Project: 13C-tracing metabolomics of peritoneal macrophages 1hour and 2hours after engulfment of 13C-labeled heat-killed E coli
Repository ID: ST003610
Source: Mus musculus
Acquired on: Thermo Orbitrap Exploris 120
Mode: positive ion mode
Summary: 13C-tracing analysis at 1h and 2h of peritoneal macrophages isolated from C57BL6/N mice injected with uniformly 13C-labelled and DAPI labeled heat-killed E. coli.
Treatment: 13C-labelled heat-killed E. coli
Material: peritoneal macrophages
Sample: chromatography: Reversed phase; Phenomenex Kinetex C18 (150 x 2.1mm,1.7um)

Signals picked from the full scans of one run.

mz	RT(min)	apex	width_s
131.974	0.23	3.4e5	2
101.509	0.24	1.5e5	32
68.993	0.25	1.5e5	3
120.526	0.25	4.3e4	19
131.974	0.26	3.5e5	6
101.012	0.26	7.5e4	5
98.514	0.26	5.7e4	2
112.520	0.27	6.1e4	8
115.964	0.27	1.9e5	2
158.965	0.28	4.2e4	2
90.009	0.28	3.2e5	20
82.537	0.30	6.8e5	17
148.977	0.30	2.2e5	11
102.509	0.30	4.3e4	27
101.012	0.30	6.6e4	4
236.939	0.30	6.2e4	25
186.956	0.32	7.2e5	14
149.956	0.32	8.6e4	22
201.008	0.32	2.9e5	12
68.994	0.32	1.6e5	4
115.964	0.33	1.8e5	9
118.086	0.34	1.9e5	14
176.972	0.35	5.0e5	14
241.884	0.35	6.1e4	23
162.998	0.35	4.2e4	20
90.507	0.35	5.0e5	5
131.974	0.35	3.4e5	1
81.521	0.36	8.2e5	4
303.884	0.36	8.4e4	23
112.018	0.36	5.6e5	2
176.972	0.36	5.2e5	1
102.034	0.36	4.8e5	1
87.004	0.36	4.7e5	13
202.078	0.37	8.1e5	1
186.956	0.37	7.4e5	3
97.515	0.37	5.0e5	2
88.004	0.37	4.8e4	19
112.520	0.37	5.6e4	5
100.510	0.38	9.4e5	3
148.977	0.38	2.5e5	7
